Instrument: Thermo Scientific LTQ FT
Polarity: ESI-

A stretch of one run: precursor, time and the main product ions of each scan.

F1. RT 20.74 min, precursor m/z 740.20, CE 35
253.93[44] 272.09[59] 287.98[31] 306.03[999] 307.08[77] 433.09[23] 434.07[18] 577.08[14] 692.88[49] 693.89[13]
695.04[11]

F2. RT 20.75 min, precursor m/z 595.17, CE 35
271.09[81] 285.03[24] 340.90[21] 372.99[12] 375.00[202] 376.06[37] 431.06[39] 433.01[999] 434.07[78] 472.04[12]
475.11[26] 526.90[16] 547.00[63] 548.05[27] 548.91[29]

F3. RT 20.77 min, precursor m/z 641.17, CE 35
433.05[30] 476.36[25] 477.29[31] 478.13[20] 519.15[13] 593.03[16] 594.40[119] 595.03[999]

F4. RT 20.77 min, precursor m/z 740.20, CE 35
254.11[51] 272.02[34] 288.07[39] 306.01[999] 307.06[75] 433.11[43] 576.96[13] 594.96[12] 692.10[10] 692.89[24]
693.86[20] 694.93[12]

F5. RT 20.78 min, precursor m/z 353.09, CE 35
173.00[19] 178.97[41] 190.95[999] 192.00[63] 249.07[14]

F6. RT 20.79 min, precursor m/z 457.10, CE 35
340.99[999] 341.98[127] 411.17[12] 412.03[15] 414.02[10]

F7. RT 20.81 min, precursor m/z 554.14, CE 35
271.07[452] 272.04[76] 345.06[11] 432.99[999] 433.98[181] 506.08[14] 506.84[59] 507.89[16] 509.18[20]

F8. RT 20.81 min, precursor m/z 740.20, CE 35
254.01[55] 272.12[59] 287.95[32] 305.99[999] 307.08[71] 433.05[40] 434.11[19] 692.92[28] 694.03[13]

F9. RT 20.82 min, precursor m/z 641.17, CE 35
433.08[29] 476.53[31] 477.18[80] 478.09[32] 479.00[41] 518.31[22] 519.16[42] 520.28[24] 521.14[13] 549.20[24]
561.08[15] 575.97[14] 593.84[87] 594.97[999] 595.93[23] 596.90[13] 606.13[15] 623.16[24]

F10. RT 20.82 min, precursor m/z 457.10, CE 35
341.04[999] 342.08[120] 409.12[12] 411.01[19] 411.88[15] 412.91[12]

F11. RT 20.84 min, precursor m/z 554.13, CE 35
270.99[514] 272.07[77] 432.94[999] 434.01[166] 506.82[31] 509.20[13]

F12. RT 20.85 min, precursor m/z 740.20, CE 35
254.04[41] 271.92[48] 288.05[38] 306.01[999] 307.10[91] 432.96[22] 594.98[16] 692.54[22] 693.51[10] 695.07[12]

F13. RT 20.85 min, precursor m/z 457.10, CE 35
341.03[999] 341.99[121] 409.07[14] 410.04[15] 410.97[22] 411.84[15] 412.90[21]

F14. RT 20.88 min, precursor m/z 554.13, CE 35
271.04[537] 272.11[73] 433.04[999] 434.10[178] 506.42[12] 507.02[18]

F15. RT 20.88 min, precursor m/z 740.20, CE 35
254.11[35] 272.03[36] 288.01[33] 305.99[999] 306.98[73] 359.02[15] 433.10[30] 468.01[12] 577.01[13] 595.00[11]
692.80[13]

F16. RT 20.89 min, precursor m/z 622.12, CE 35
539.83[17] 540.71[19] 574.92[31] 575.96[999] 576.99[31]

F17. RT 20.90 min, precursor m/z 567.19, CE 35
347.80[32] 358.94[109] 446.97[11] 475.00[10] 481.16[12] 520.10[261] 520.73[999] 521.33[11] 521.94[25] 523.05[12]
542.47[12] 544.93[14]

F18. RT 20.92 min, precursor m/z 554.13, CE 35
271.03[541] 272.01[81] 432.98[999] 433.99[202] 506.81[15]

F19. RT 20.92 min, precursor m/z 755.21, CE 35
593.03[999] 594.07[209]

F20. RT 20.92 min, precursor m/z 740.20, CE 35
254.10[38] 272.07[35] 287.99[27] 306.01[999] 307.00[74] 359.03[18] 433.05[29] 576.85[13] 595.00[15] 651.09[10]
692.50[11] 693.28[19] 694.20[12] 721.97[15]

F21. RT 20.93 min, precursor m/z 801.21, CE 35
575.26[125] 575.89[838] 576.97[999] 578.06[397] 579.13[147] 637.09[537] 638.19[225] 639.04[70] 711.38[90] 712.84[78]
752.85[160] 753.65[185] 754.95[434] 755.69[186] 756.71[93] 763.07[63] 779.12[58] 780.06[67]

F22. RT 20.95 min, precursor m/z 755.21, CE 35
593.08[999] 594.07[205]

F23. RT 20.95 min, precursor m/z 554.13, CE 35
271.00[534] 272.03[79] 433.00[999] 434.01[205]

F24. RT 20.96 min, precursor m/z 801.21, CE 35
306.09[145] 367.97[126] 414.25[211] 575.89[915] 576.93[728] 577.86[659] 637.07[999] 638.13[320] 639.20[114] 710.65[101]
738.90[181] 754.17[150] 754.93[502] 755.62[390] 756.35[99] 758.02[111] 779.14[142] 780.15[149]

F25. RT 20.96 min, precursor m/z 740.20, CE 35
254.06[44] 271.99[47] 288.07[33] 305.98[999] 307.01[69] 433.09[40] 595.03[22]

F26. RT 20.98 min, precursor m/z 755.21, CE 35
593.04[999] 594.04[215]

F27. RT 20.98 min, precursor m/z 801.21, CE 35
449.20[109] 449.94[50] 575.99[389] 577.03[398] 578.25[172] 579.12[47] 617.14[53] 620.96[47] 636.98[999] 638.23[308]
639.13[105] 678.00[114] 701.16[47] 753.54[78] 755.13[243] 756.01[137] 779.17[123] 780.11[96]

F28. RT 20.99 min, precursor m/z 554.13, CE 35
270.98[557] 272.07[77] 432.97[999] 433.99[202] 506.77[16]

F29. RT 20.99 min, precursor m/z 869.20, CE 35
593.14[18] 755.03[466] 756.09[32] 757.09[12] 820.93[14] 822.75[999]

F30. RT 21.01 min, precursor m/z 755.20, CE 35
593.07[999] 594.17[196]
